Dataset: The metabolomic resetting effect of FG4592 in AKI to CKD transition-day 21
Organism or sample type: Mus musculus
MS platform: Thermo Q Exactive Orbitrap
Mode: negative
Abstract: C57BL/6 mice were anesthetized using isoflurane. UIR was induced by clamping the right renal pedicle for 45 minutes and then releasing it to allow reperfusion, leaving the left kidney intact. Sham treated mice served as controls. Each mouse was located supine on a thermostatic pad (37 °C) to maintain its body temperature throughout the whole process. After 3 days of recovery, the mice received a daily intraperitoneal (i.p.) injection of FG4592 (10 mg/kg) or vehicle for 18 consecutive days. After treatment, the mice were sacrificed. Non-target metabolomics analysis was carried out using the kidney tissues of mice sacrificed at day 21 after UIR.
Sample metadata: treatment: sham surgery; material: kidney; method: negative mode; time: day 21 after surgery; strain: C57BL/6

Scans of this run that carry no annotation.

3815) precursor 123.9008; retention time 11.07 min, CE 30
66.0334=125
68.9965=33
80.0489=65
94.0284=1000
94.9792=69
95.0124=122
96.0440=225
123.9009=669

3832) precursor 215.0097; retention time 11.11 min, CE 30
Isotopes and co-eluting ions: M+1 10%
59.0121=29
63.9993=5
77.0841=5
177.9029=31
178.9030=10
215.0098=1000

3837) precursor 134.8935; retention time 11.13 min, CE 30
92.0241=74
99.9244=14
134.8936=1000

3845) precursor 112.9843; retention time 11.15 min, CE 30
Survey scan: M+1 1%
68.9942=1000
69.0332=44
85.0029=49
85.0281=101
112.9845=62

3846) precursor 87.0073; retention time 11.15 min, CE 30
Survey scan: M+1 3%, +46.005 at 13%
59.0121=48
87.0074=1000

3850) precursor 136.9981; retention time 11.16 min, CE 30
65.9968=65
80.9636=44
93.0332=1000
93.0441=135
94.0282=96
99.9247=77
109.0030=432

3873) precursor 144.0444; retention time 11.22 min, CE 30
57.0329=40
71.0121=45
74.0234=68
83.0487=53
99.9245=1000
100.0754=99
100.9246=185
101.0595=86
101.9228=232
102.0544=42
115.9195=339
127.0389=46
144.0445=816

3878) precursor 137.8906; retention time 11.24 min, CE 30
65.9968=63
93.0332=622
93.0443=108
94.0284=151
94.0358=86
95.0235=58
99.9244=88
109.0030=335
110.0235=22
111.0071=23
111.0187=52
123.0314=24
137.8906=1000

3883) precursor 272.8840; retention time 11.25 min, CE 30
116.9273=1000
117.9276=52
254.8747=45
272.8844=226

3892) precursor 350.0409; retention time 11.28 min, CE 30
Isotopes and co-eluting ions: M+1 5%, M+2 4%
61.9869=1000
116.9272=120

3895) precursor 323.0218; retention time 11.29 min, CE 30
54.7202=654
63.6881=645
85.3263=765
116.8127=792
154.9458=1000
168.7578=768
321.1489=870

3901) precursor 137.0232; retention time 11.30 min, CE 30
65.9968=75
92.0491=62
93.0332=1000
93.0444=157
94.0285=100
99.9247=90
109.0032=485
137.0233=433

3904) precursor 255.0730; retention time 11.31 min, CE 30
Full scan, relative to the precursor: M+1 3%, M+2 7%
103.0721=568
163.9017=527
219.8457=1000

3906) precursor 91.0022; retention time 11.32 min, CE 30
58.0606=1000

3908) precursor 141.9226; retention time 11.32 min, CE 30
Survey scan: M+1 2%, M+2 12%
99.9245=1000
100.9246=68
109.9327=74
141.9228=115

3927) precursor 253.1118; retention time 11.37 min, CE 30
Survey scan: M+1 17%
61.9619=8
63.9148=7
79.9556=10
96.9588=214
200.0165=10
253.1120=1000

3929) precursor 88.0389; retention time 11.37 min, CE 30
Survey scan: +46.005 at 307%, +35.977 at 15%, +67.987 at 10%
59.0124=87
71.0125=84
88.0390=1000

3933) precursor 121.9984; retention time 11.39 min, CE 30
61.9869=174
65.9969=80
66.0332=70
94.0285=1000
94.9791=93
95.0124=203
95.0233=30
121.9989=30

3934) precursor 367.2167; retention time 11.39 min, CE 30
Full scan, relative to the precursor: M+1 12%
61.9866=60
94.9791=73
96.9159=14
292.2739=16
367.2169=1000

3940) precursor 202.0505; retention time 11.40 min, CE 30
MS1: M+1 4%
99.9241=40
115.9190=53
116.9273=1000
117.9273=141
174.0555=108
202.0505=575

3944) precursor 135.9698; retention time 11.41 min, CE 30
65.0128=28
65.9969=52
80.9635=63
92.0240=515
92.0491=92
93.0331=674
99.9244=131
108.0441=61
109.0031=269
135.9699=1000

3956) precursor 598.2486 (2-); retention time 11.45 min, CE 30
85.0280=345
95.0123=65
99.0070=124
101.0228=154
113.0231=724
127.0387=50
203.1442=341
247.1339=237
450.1920=47
479.2138=227
479.7141=67
501.2101=317
501.7106=155
589.2435=1000
589.7457=791
590.2461=204
593.2318=59
739.3335=55
755.2819=173
797.3816=220
798.3847=48
931.3556=228
932.3533=116
959.4316=283
960.4379=55
977.4449=281
978.4403=108
1003.4225=51

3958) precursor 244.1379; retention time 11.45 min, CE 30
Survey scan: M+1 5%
59.0120=220
110.0232=1000
140.0337=184
154.9452=177
180.9883=204
200.0568=207

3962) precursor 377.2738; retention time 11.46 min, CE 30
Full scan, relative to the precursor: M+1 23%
61.9866=1000
67.3700=562
73.8067=623
92.6719=625
94.8696=561
104.5695=724
124.1731=604
131.7380=734
173.1556=709

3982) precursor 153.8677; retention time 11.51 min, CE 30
66.0081=44
82.0281=54
96.0077=28
96.9587=26
109.0284=303
110.0595=106
111.0185=50
111.0539=21
112.0386=28
120.8958=329
121.8955=44
123.0437=153
124.0390=182
126.0186=262
126.0269=33
153.8678=1000

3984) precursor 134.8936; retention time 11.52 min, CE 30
92.0240=63
99.9245=14
134.8936=1000

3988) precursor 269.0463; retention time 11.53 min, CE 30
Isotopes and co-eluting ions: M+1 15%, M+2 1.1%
269.0464=1000
269.2127=36

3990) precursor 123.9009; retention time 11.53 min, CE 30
66.0334=119
80.0491=31
81.0330=59
82.0282=88
94.0285=1000
95.0126=109
95.0318=33
96.0441=232
122.0237=32
123.9009=851

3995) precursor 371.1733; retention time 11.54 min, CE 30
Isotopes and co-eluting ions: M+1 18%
61.9865=47
131.1730=38
141.0391=38
328.1677=251
371.1735=1000

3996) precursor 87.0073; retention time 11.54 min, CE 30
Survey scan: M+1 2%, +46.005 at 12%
59.0123=89
87.0074=1000
